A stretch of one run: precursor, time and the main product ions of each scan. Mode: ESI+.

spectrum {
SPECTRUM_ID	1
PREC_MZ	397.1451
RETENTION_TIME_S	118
# m/z	intensità
138.0925	6
167.0745	10
168.0662	6
182.0757	8
184.0753	10
202.0526	6
209.0748	10
234.0831	6
239.1013	6
271.1170	6
317.0863	6
384.1691	6
395.1609	6
397.1449	100
}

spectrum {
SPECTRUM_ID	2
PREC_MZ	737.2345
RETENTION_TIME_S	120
# m/z	intensità
153.0532	8
185.0798	40
204.1227	5
268.0712	6
403.0866	6
406.1134	10
453.1387	6
498.1495	100
499.1566	16
500.1554	7
501.1549	12
502.1635	5
517.1255	21
582.0095	7
}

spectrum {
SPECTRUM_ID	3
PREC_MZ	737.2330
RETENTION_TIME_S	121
# m/z	intensità
153.0433	7
170.0566	10
185.0813	25
259.0723	7
268.0685	9
323.0196	6
351.1064	9
427.0973	9
498.1452	100
498.6503	43
499.1469	36
500.1624	9
501.1603	25
517.1157	23
}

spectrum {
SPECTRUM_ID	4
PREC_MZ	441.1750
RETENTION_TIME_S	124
# m/z	intensità
120.9994	4
149.0955	4
155.0833	3
185.0477	4
225.1073	4
229.0676	4
239.0696	6
241.1435	6
251.1266	5
252.1279	10
271.0418	3
325.0608	4
351.0409	4
441.1750	100
}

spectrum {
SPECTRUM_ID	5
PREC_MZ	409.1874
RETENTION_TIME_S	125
# m/z	intensità
137.0200	4
176.0707	4
201.1469	6
209.0806	5
227.0546	6
241.1551	5
303.0445	5
365.1529	6
386.1959	4
388.1173	4
391.1872	12
392.1977	4
407.1957	5
409.1859	100
}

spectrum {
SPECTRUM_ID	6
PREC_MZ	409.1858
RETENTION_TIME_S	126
# m/z	intensità
164.0650	4
209.0777	4
223.1003	4
225.0482	5
225.1104	4
241.1384	13
305.0652	5
379.2109	4
384.1561	4
391.1987	18
392.1986	8
393.1157	4
407.1895	7
409.1912	100
}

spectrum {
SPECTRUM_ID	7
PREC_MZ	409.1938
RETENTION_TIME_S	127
# m/z	intensità
151.0758	5
208.1385	5
209.0759	8
209.1045	4
221.0803	10
225.1130	5
241.1398	6
278.1440	4
296.1304	4
391.1917	32
392.1884	9
407.1736	5
407.2253	4
409.1976	100
}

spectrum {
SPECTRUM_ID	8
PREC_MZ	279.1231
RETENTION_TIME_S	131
# m/z	intensità
135.0808	21
152.0701	19
159.0721	20
165.0852	21
175.1012	21
183.0994	33
185.0834	26
203.0852	40
207.1229	29
238.0116	21
263.1301	21
268.0794	40
277.1570	21
279.1200	100
}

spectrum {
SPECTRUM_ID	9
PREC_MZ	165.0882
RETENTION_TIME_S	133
# m/z	intensità
97.0320	7
107.0503	9
132.0432	10
133.0540	8
136.0486	10
137.0465	12
139.0830	8
141.0404	9
143.0202	8
147.0508	8
152.0426	7
152.0754	10
153.0284	10
165.0910	100
}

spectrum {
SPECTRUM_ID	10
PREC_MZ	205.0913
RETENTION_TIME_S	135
# m/z	intensità
91.0555	5
95.0871	4
125.0956	4
129.0119	5
139.0504	4
149.1013	8
158.1268	6
161.0639	11
163.0292	4
163.0602	4
174.0841	9
183.0835	4
184.0725	5
205.0901	100
}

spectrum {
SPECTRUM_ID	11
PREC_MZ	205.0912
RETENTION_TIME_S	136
# m/z	intensità
93.0708	3
123.0764	10
125.0904	4
146.0666	5
149.0972	4
158.0987	3
161.0652	4
162.0638	5
167.1028	4
168.0536	8
181.0421	3
183.0759	11
191.1053	4
205.0907	100
}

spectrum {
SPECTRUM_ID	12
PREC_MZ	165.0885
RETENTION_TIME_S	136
# m/z	intensità
107.0502	7
112.0098	5
119.0836	12
120.0807	13
121.0980	7
123.0821	7
141.0620	7
147.0471	8
151.0525	6
151.0732	10
152.0456	5
154.0358	6
163.0843	6
165.0884	100
}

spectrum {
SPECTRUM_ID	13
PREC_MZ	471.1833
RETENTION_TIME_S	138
# m/z	intensità
139.0818	6
158.8969	7
181.0500	8
229.0712	8
234.0836	17
243.0856	9
259.8302	7
281.1245	7
283.1546	20
287.0456	7
323.1738	7
469.1953	7
469.2414	9
471.1783	100
}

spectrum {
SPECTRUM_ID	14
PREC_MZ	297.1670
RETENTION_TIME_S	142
# m/z	intensità
143.0912	10
173.0632	12
181.0500	15
181.0879	20
185.1282	12
187.0747	12
233.1097	10
234.0907	10
242.0800	12
250.0793	14
251.0951	11
260.0168	10
295.1576	22
297.1693	100
}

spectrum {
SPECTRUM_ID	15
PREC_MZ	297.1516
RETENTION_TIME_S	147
# m/z	intensità
107.0508	13
131.0499	26
132.0527	13
133.0652	65
149.0622	17
194.0782	17
199.0793	16
211.0782	19
225.0918	13
226.0955	13
237.0942	17
275.0878	12
279.1388	100
295.1515	39
}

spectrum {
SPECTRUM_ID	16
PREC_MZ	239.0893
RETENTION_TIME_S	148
# m/z	intensità
78.0341	6
99.0419	10
100.1045	9
111.0842	8
123.0847	6
131.0499	12
139.0763	13
154.0912	7
165.0956	10
177.0465	7
209.1522	8
222.1610	7
223.1627	8
239.0907	100
}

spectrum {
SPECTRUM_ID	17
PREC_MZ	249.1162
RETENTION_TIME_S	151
# m/z	intensità
97.0671	4
141.0685	14
144.0564	4
170.0749	5
187.0783	9
189.0445	12
189.0864	5
201.0435	5
204.0820	7
207.0403	5
217.0852	4
227.1065	11
231.0998	4
249.1158	100
}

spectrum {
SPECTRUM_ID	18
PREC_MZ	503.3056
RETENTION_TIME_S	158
# m/z	intensità
89.0600	92
131.0718	11
133.0868	96
134.0903	7
177.1118	85
221.1371	14
265.1667	13
283.1689	6
327.2043	9
353.2181	8
397.2497	7
415.2574	8
459.2820	9
503.3088	100
}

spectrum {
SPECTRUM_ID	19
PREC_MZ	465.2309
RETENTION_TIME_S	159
# m/z	intensità
181.0505	12
188.0151	6
225.0728	8
251.1295	8
263.1343	10
265.1385	9
267.1589	6
268.9372	6
391.2137	7
407.2170	8
462.1548	6
462.7315	9
463.1973	9
465.2299	100
}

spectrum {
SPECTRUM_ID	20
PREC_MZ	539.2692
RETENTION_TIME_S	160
# m/z	intensità
153.0553	11
181.0495	43
243.1561	9
279.1177	11
280.1219	9
281.1260	10
283.1531	17
343.0991	11
357.1290	11
479.2410	18
537.1666	10
537.2275	14
537.2965	27
539.2679	100
}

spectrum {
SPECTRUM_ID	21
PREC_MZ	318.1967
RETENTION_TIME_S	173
# m/z	intensità
87.0417	12
89.0607	100
102.0691	46
124.0815	23
133.0870	91
134.0877	13
146.0934	11
165.0520	10
167.0371	34
168.1022	9
177.1104	39
221.1396	11
268.9429	11
287.0956	9
}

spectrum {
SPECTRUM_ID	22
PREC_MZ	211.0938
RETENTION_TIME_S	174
# m/z	intensità
95.0855	5
121.0654	8
122.0663	5
135.0823	4
149.0661	5
152.1135	5
169.1224	4
175.1078	7
183.0889	4
186.0607	5
193.1487	5
196.0838	5
209.0737	4
211.0961	100
}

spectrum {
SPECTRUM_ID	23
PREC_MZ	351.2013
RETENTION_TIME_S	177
# m/z	intensità
89.0604	100
90.0652	15
133.0858	52
144.0780	51
166.0906	39
167.0693	14
177.1091	25
188.1027	49
210.1178	23
305.1727	14
310.0867	65
311.0961	17
349.1591	32
349.1956	19
}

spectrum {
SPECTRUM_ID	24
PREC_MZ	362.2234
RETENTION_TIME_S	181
# m/z	intensità
80.0553	11
87.0421	8
89.0599	84
102.0663	20
107.0722	5
124.0814	27
133.0867	100
134.0881	8
146.0932	14
155.0993	29
177.1127	63
199.1232	10
221.1420	6
283.1743	5
}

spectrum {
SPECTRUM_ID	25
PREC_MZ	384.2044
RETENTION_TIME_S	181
# m/z	intensità
89.0585	2
133.0860	6
144.0752	2
149.0969	3
166.0888	5
181.0804	2
203.0702	2
213.1210	3
241.1163	2
365.2011	5
381.7016	8
382.1908	6
382.2208	5
384.2047	100
}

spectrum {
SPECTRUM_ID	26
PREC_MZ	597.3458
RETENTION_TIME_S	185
# m/z	intensità
145.0873	2
179.0717	1
184.0715	1
224.1003	1
297.1687	1
339.1464	1
351.1656	2
401.1244	2
405.1042	1
594.2584	2
594.3986	2
595.3201	3
595.3829	1
597.3451	100
}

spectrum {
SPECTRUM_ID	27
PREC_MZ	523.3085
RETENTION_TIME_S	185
# m/z	intensità
181.0501	36
185.0809	6
199.0603	5
229.0581	3
267.1570	5
312.1830	3
323.0894	4
329.1100	3
343.0992	8
404.1455	3
486.2599	4
521.2258	6
521.2842	9
523.3083	100
}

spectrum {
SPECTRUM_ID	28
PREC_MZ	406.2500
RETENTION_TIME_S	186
# m/z	intensità
80.0548	9
87.0459	13
89.0594	74
102.0679	25
124.0810	16
133.0865	100
155.0971	20
164.1044	9
166.0948	8
177.1124	81
181.0466	8
199.1329	8
221.1371	21
243.1481	8
}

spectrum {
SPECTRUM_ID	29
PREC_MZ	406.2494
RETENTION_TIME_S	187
# m/z	intensità
80.0550	13
87.0425	10
89.0597	100
102.0671	21
124.0807	24
133.0869	78
146.0926	13
155.0987	34
164.1008	14
168.1092	7
177.1133	56
199.1239	17
221.1407	17
406.2440	8
}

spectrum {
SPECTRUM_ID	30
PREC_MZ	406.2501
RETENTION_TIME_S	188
# m/z	intensità
80.0543	61
89.0612	100
102.0696	36
124.0799	31
133.0875	67
134.0848	17
146.0936	46
151.0871	13
155.0998	76
177.1098	74
181.0420	15
192.0826	12
199.1252	15
221.1375	22
}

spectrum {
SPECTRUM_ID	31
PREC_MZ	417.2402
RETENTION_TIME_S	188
# m/z	intensità
89.0605	66
131.0692	18
133.0852	73
144.0763	49
146.0969	18
155.1024	28
166.0904	72
167.0682	29
177.1127	75
181.0521	17
188.1028	100
199.1239	22
210.1152	44
279.1172	15
}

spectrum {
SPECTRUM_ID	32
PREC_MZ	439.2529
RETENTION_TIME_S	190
# m/z	intensità
89.0603	100
133.0869	74
144.0770	59
155.0983	13
166.0907	58
177.1108	40
188.1048	55
199.1255	19
210.1168	28
221.1387	31
243.1438	13
437.2152	23
437.2485	22
439.2509	16
}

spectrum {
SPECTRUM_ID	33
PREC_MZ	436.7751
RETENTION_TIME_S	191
# m/z	intensità
89.0596	92
90.0634	15
124.0818	15
133.0846	44
155.0981	12
166.0899	26
177.1119	100
188.1057	39
199.1295	19
210.1148	17
221.1375	22
243.1569	12
435.1978	21
435.2470	57
}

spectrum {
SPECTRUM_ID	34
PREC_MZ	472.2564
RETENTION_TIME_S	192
# m/z	intensità
89.0601	9
125.0914	2
133.0834	3
134.0935	2
144.0776	2
166.0895	5
177.1072	6
188.1034	5
254.1405	4
461.2649	9
469.2506	19
469.7498	18
470.2550	7
472.2570	100
}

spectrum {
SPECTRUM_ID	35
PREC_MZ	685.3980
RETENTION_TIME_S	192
# m/z	intensità
354.1190	2
365.2024	2
367.2053	2
373.1298	2
383.1800	3
407.1339	2
415.1660	2
515.2364	2
559.7007	2
647.2144	2
682.3658	2
683.3448	4
683.3795	3
685.3991	100
}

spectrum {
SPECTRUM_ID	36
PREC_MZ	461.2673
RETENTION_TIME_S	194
# m/z	intensità
89.0613	99
133.0848	85
144.0789	32
155.1024	51
166.0912	100
177.1106	31
188.1034	66
199.1248	39
210.1170	49
232.1262	13
254.1445	26
436.1907	18
442.2527	13
458.2413	16
}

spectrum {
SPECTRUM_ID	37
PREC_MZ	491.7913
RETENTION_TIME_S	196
# m/z	intensità
87.0468	27
89.0581	41
133.0850	100
166.0879	58
177.1134	75
188.1032	51
199.1246	31
210.1152	32
221.1411	44
232.1268	57
254.1377	42
276.1540	59
483.2786	34
483.7802	77
}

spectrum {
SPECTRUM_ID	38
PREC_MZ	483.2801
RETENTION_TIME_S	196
# m/z	intensità
89.0596	100
133.0853	93
139.0762	13
144.0776	35
155.0984	15
166.0904	90
177.1106	49
188.1061	48
210.1164	37
221.1383	23
232.1275	32
254.1439	18
481.2211	14
481.2534	30
}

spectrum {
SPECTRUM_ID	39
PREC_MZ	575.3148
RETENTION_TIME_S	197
# m/z	intensità
89.0576	5
133.0862	6
189.0452	4
227.0659	5
335.1841	7
409.1378	4
564.3156	9
564.8332	10
567.2025	4
572.3045	28
572.8093	17
573.2457	4
573.3102	8
575.3170	100
}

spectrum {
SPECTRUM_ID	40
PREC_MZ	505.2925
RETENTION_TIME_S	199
# m/z	intensità
89.0602	66
90.0640	12
133.0865	100
144.0781	30
166.0885	47
177.1147	55
181.0533	12
188.1051	35
210.1174	35
221.1399	19
232.1331	22
249.1488	15
254.1396	11
505.2891	18
}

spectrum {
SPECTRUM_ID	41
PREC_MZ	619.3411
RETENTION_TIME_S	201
# m/z	intensità
212.9129	19
246.9240	24
267.9430	22
269.9382	25
287.9468	30
393.9692	32
455.9899	21
475.9954	19
477.9873	24
540.0051	70
558.0224	24
616.3297	23
616.8431	19
619.3395	100
}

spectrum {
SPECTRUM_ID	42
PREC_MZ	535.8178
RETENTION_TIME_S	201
# m/z	intensità
89.0612	84
133.0854	100
144.0835	34
166.0901	65
177.1118	33
187.1126	26
188.1053	30
210.1175	74
232.1285	57
276.1576	54
516.3208	28
527.3025	50
527.8049	30
533.3422	27
}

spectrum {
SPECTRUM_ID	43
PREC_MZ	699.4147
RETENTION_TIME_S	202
# m/z	intensità
123.0459	2
181.0506	12
197.0103	2
221.1336	2
264.1277	2
277.1026	3
343.1142	2
398.1476	2
530.2875	2
583.2831	2
697.2385	5
697.3279	3
697.3987	4
699.4130	100
}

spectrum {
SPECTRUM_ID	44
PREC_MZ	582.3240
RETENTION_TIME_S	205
# m/z	intensità
89.0598	5
133.0843	4
177.1113	3
184.0743	11
188.1035	5
232.1295	4
254.1479	2
571.3307	7
571.8359	3
579.2689	4
579.3148	14
579.8297	7
580.3392	7
582.3244	100
}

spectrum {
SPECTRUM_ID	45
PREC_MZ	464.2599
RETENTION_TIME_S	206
# m/z	intensità
89.0611	6
102.0672	4
103.0786	5
107.0502	9
133.0849	6
151.0850	5
166.0878	7
173.0959	6
207.0531	4
251.1248	5
281.0948	5
461.2466	8
461.7539	11
464.2578	100
}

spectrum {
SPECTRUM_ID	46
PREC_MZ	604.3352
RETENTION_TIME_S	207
# m/z	intensità
87.0461	2
89.0586	7
90.0644	2
133.0835	4
177.1143	3
188.1050	2
232.1295	4
276.1541	4
593.3442	5
593.8481	5
601.3233	9
601.8564	13
602.3556	11
604.3361	100
}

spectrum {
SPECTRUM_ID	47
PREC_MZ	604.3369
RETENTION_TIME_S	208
# m/z	intensità
89.0607	11
133.0874	10
155.0961	4
177.1139	18
199.1260	12
243.1540	6
569.3232	4
593.3593	4
593.8427	7
601.3190	10
601.8232	9
601.8517	12
602.3541	8
604.3376	100
}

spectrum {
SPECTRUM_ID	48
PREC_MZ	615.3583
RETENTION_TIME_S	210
# m/z	intensità
89.0599	83
133.0849	100
144.0789	23
166.0907	41
177.1124	50
188.1024	78
210.1151	42
221.1373	28
232.1305	28
243.1509	24
254.1445	29
335.0957	22
612.3033	23
615.3581	23
}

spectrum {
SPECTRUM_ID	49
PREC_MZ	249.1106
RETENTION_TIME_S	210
# m/z	intensità
111.0734	7
113.0650	5
147.1208	5
187.0732	7
189.0868	5
203.9346	6
207.0949	8
214.0835	5
217.0367	5
217.1125	6
228.0600	5
229.0628	6
247.0739	5
249.1110	100
}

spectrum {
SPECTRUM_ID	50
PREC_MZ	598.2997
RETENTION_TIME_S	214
# m/z	intensità
89.0598	3
124.9984	3
133.0872	3
166.0871	3
184.0727	100
185.0744	8
283.1261	2
389.1579	4
427.1506	3
481.2759	4
595.3617	23
596.3200	9
596.3605	8
598.3011	49
}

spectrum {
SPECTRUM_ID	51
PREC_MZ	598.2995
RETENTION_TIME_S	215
# m/z	intensità
124.9996	7
131.0865	3
133.0854	5
135.0826	4
177.1104	4
184.0727	100
185.0785	7
186.0786	3
335.1826	4
595.2997	4
595.3670	32
596.3175	7
596.3688	18
598.2993	77
}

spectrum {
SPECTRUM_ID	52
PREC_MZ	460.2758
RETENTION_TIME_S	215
# m/z	intensità
89.0601	100
124.0794	30
131.0679	18
133.0866	67
144.0787	81
155.0991	19
166.0923	41
173.0988	25
175.0943	20
177.1126	48
188.1083	28
199.1252	34
221.1429	23
460.2689	18
}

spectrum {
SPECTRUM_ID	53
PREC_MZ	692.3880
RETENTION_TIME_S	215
# m/z	intensità
89.0617	5
133.0878	13
177.1138	5
210.1129	7
304.8820	5
349.1980	6
351.2151	12
409.1902	8
681.4072	7
682.4117	8
689.3864	9
689.9007	31
690.4083	31
692.3857	100
}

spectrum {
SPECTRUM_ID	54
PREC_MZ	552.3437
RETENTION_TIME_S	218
# m/z	intensità
89.0610	98
102.0673	41
133.0854	100
153.0984	36
167.1033	25
177.1123	59
184.0811	26
199.1260	23
221.1395	43
257.1746	29
533.2639	24
533.3076	25
549.2992	91
550.3116	31
}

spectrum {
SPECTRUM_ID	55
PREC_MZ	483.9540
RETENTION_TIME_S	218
# m/z	intensità
89.0599	100
117.0919	22
133.0833	43
144.0752	37
146.0952	20
158.0944	21
166.0911	27
177.1117	79
196.1131	22
265.1579	21
481.1853	29
481.2303	37
481.2606	41
482.2747	30
}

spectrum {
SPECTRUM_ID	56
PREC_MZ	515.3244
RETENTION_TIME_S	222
# m/z	intensità
89.0600	100
102.0688	24
133.0854	92
155.0966	35
166.0913	22
168.1079	16
177.0725	17
177.1103	37
188.1030	53
199.1232	19
209.1159	17
210.1256	16
513.2303	26
513.2794	28
}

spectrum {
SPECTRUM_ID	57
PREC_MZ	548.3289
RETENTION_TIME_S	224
# m/z	intensità
89.0621	83
102.0621	47
124.0840	67
133.0871	78
144.0774	52
155.0975	46
177.1105	100
188.1064	47
210.1191	70
221.1453	44
232.1298	67
267.1622	37
317.1787	39
545.2858	39
}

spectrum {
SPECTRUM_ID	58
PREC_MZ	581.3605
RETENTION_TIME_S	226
# m/z	intensità
89.0610	45
102.0681	18
133.0849	63
144.0797	18
155.1019	16
177.1096	20
184.0760	21
221.1154	12
221.1398	33
222.1407	13
232.1246	12
247.0549	14
323.2099	14
579.3504	100
}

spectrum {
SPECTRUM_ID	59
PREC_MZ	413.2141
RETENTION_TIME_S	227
# m/z	intensità
80.0554	5
102.0653	10
107.0863	5
153.0889	7
185.1347	7
225.1152	7
233.0773	7
249.1822	7
293.2136	6
395.2067	6
397.2310	8
411.1996	8
411.2312	7
413.2156	100
}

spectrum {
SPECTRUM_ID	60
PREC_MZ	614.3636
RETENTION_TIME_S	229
# m/z	intensità
89.0605	84
133.0865	100
139.0794	39
155.1004	40
177.1134	90
184.0711	60
195.1126	38
210.1044	40
221.1383	48
337.2004	40
387.1458	56
597.3603	37
610.8327	74
611.3342	98
}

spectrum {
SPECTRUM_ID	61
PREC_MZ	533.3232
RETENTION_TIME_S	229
# m/z	intensità
89.0605	100
115.0736	55
147.1005	43
166.0908	38
177.1099	74
191.1246	38
237.1588	43
277.2382	47
307.1990	43
319.1905	40
403.1598	44
531.2156	53
531.2771	71
531.3416	50
}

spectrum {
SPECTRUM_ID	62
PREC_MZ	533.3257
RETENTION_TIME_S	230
# m/z	intensità
87.0799	34
89.0616	100
125.0586	30
133.0846	72
147.0987	62
173.0959	35
177.1151	94
223.0796	30
249.1526	29
251.1691	33
289.1419	32
447.2640	44
477.2898	29
531.2617	42
}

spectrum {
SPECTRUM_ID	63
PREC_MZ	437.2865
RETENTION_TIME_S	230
# m/z	intensità
89.0606	6
133.0894	12
173.0959	6
199.0975	7
199.1328	10
257.1352	6
321.1682	10
377.2248	16
381.1873	5
417.2241	6
419.2645	6
435.2356	55
435.2692	72
437.2831	100
}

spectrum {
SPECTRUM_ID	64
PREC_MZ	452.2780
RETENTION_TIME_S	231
# m/z	intensità
89.0640	19
139.0560	19
173.0975	21
177.0846	20
199.1302	23
225.1133	19
235.0894	19
239.1514	21
335.1766	48
351.2155	23
393.2330	54
433.2589	34
449.2583	100
450.2563	77
}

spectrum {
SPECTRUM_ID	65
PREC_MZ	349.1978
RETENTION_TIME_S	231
# m/z	intensità
120.0797	2
162.0851	2
183.1164	3
185.0792	3
227.0831	2
232.1273	3
243.2148	2
251.1210	2
257.1852	2
261.1133	2
333.2059	4
347.1519	3
347.1801	14
349.1981	100
}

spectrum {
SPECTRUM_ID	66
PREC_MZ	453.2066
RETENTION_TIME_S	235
# m/z	intensità
149.0593	6
207.0976	6
209.0742	8
239.1252	5
293.1687	6
309.1653	10
310.1749	6
335.1791	16
336.1907	6
393.2263	9
433.2576	11
450.2601	5
451.2688	100
453.2130	50
}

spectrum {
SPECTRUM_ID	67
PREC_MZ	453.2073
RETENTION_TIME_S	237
# m/z	intensità
128.0473	3
145.8643	3
213.7838	3
251.1215	5
292.1479	3
297.1307	3
309.1670	9
335.1837	11
393.2237	4
407.2397	3
433.2429	3
450.2626	4
451.2665	100
453.2108	63
}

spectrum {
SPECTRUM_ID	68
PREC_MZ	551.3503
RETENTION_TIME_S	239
# m/z	intensità
89.0602	100
124.0799	22
133.0866	78
144.0795	40
146.0945	33
155.1004	22
177.1121	80
190.1211	19
267.1595	21
335.1821	20
339.1790	24
493.2823	20
548.3158	25
549.3046	100
}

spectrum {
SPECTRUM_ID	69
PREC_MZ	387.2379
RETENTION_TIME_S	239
# m/z	intensità
79.0547	11
83.0498	10
83.0861	10
97.1024	14
125.0946	17
147.0395	14
151.0804	11
171.1017	13
189.1101	22
213.1192	11
368.0257	12
369.2294	29
385.2596	20
387.2415	100
}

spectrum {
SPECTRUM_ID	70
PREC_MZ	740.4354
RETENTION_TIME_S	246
# m/z	intensità
124.9996	12
137.0607	9
177.0510	9
184.0741	100
295.1558	15
394.1929	10
403.2089	10
412.0690	11
622.3298	13
737.3535	16
737.4061	12
737.4446	16
738.3776	15
740.4275	65
}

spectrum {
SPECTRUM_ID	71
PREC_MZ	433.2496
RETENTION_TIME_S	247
# m/z	intensità
107.0840	5
125.0954	18
171.1012	9
189.1115	34
227.1273	66
228.1346	13
245.1003	5
245.1392	100
246.1443	10
397.2237	24
415.2343	45
416.2349	11
431.2027	11
431.2438	11
}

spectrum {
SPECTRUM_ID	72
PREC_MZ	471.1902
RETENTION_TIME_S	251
# m/z	intensità
87.0455	12
155.1018	9
209.0473	8
221.1418	9
227.0601	14
245.0681	14
261.1504	9
263.0745	10
283.0837	8
301.0994	14
327.1880	8
455.2308	20
469.2370	13
471.1945	100
}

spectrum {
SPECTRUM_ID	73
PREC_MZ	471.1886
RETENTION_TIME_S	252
# m/z	intensità
187.1325	8
209.1520	8
225.1344	10
227.0604	19
227.1253	11
239.1262	8
245.0681	14
263.0814	10
319.1027	8
435.2747	13
468.2764	9
469.2161	10
469.2761	11
471.1916	100
}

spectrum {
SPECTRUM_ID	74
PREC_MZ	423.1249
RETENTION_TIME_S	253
# m/z	intensità
139.1122	58
143.1073	24
156.0100	23
249.1405	24
268.1217	33
285.0243	79
286.0188	27
287.0053	28
287.0290	27
405.2349	25
421.1720	41
421.2255	52
421.2563	100
423.1287	54
}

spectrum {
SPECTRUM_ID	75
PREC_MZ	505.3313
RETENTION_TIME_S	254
# m/z	intensità
89.0578	14
101.0593	13
106.0375	9
133.0875	19
206.1155	11
207.0500	12
291.1062	11
340.1059	9
355.0348	9
363.1613	12
471.2949	9
487.3306	15
503.2874	57
505.3255	100
}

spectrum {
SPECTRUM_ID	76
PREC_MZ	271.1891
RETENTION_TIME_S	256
# m/z	intensità
84.0901	12
107.0863	12
123.1213	9
125.0576	7
137.1025	7
149.1333	6
153.1321	9
155.1079	11
164.0622	8
178.1168	8
203.0611	7
235.2053	12
253.2183	14
271.1872	100
}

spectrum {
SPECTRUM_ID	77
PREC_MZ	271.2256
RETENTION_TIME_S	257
# m/z	intensità
95.0857	45
140.0882	42
146.0403	58
165.1265	42
167.1475	49
169.1345	42
182.1083	60
200.0705	62
217.1988	64
218.1971	36
230.1446	100
241.0370	51
252.1230	40
255.1563	47
}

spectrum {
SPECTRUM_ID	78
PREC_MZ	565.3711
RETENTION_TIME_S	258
# m/z	intensità
89.0575	8
133.0848	27
219.1285	8
223.0965	8
277.1771	8
293.1339	8
321.1197	10
359.2414	8
463.2697	10
493.2618	8
562.2786	10
562.3196	8
563.3535	100
565.3700	75
}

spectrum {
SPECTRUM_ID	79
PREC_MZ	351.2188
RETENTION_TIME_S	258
# m/z	intensità
105.0671	15
140.0525	14
171.1174	15
177.1434	18
200.1483	18
201.1370	17
245.1587	17
286.1471	14
287.2079	15
317.1818	15
333.2001	21
337.1903	15
349.1360	29
349.1978	100
}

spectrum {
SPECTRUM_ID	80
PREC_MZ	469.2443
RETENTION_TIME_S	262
# m/z	intensità
97.1000	12
189.1130	10
235.1307	8
245.1154	10
249.1842	10
295.0871	10
322.6606	9
335.2002	11
433.2587	13
435.2697	11
453.2434	9
467.2138	18
467.2625	22
469.2425	100
}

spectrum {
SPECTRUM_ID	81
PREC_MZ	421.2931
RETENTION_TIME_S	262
# m/z	intensità
109.1037	11
115.0568	12
189.1403	15
195.1387	17
211.0865	11
217.1362	20
243.1436	14
343.1843	12
359.2097	14
361.2357	17
403.2609	18
419.2384	96
419.2789	66
421.2915	100
}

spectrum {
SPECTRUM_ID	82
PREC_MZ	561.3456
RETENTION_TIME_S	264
# m/z	intensità
80.0544	14
83.0512	16
111.0795	14
123.0768	22
133.0880	18
153.1032	12
163.1147	14
177.1088	14
209.1591	12
376.1925	13
490.3270	14
543.3188	15
559.3231	26
561.3383	100
}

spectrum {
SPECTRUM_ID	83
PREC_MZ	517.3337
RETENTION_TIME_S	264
# m/z	intensità
133.0879	34
146.0941	30
191.0850	65
199.1300	32
209.1287	31
227.1266	39
285.1042	48
291.1883	31
377.2031	33
399.2569	32
514.2928	84
514.9565	59
515.2678	100
515.2987	67
}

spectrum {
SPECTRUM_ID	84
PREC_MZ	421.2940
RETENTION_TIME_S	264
# m/z	intensità
97.0624	4
143.1105	6
183.1020	6
211.1280	6
239.1146	5
245.1478	5
259.1036	5
296.1433	4
354.1553	5
361.2332	4
403.2809	7
415.1551	6
419.2429	100
421.2910	78
}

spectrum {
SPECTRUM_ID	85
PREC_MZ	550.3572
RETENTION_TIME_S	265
# m/z	intensità
89.0607	66
101.0628	31
133.0878	76
193.1221	37
207.0950	31
307.1428	43
335.1827	52
377.1961	33
437.2198	35
451.2649	39
547.2855	50
547.3326	77
548.3333	32
550.3506	100
}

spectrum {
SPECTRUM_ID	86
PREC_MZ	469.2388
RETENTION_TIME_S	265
# m/z	intensità
97.1028	88
99.0455	51
183.0982	55
197.1223	57
245.1771	48
253.1534	48
307.1622	52
319.1827	68
435.2779	68
458.0571	48
466.2697	55
467.2299	68
467.2588	74
467.3027	100
}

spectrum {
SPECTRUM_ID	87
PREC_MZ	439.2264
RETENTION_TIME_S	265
# m/z	intensità
89.0582	8
121.1146	8
175.1227	8
186.0494	8
211.0950	9
227.1297	9
233.1427	9
294.1105	10
312.1204	31
357.1304	8
436.2642	22
437.2168	16
437.2493	29
439.2310	100
}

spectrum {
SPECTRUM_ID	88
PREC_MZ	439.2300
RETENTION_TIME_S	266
# m/z	intensità
121.1033	7
151.0658	7
245.1433	7
264.1612	7
267.1850	8
294.1161	13
312.1197	8
333.1634	7
403.2446	7
436.2751	10
437.2098	13
437.2497	15
437.3024	10
439.2327	100
}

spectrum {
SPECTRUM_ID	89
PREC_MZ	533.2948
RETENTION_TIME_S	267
# m/z	intensità
99.0406	19
125.0953	34
130.0525	16
149.0945	18
189.1190	17
291.0804	16
333.2012	35
363.2068	26
373.1984	22
373.2294	21
419.2471	26
436.2366	18
515.2996	23
531.3000	100
}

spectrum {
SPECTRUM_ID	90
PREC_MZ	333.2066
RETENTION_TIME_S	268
# m/z	intensità
107.0840	16
155.1447	11
173.1271	12
191.0984	11
221.0386	11
249.1252	11
270.1906	13
279.2361	14
287.1994	11
300.1424	12
315.1901	14
331.1885	56
331.6872	11
333.2089	100
}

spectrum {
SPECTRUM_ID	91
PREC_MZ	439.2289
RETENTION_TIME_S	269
# m/z	intensità
109.0627	6
139.1115	9
165.0901	6
194.0278	9
246.1446	7
262.1441	6
280.1605	6
294.1160	20
312.1293	9
423.1235	18
436.2377	6
436.2864	14
437.2520	16
439.2309	100
}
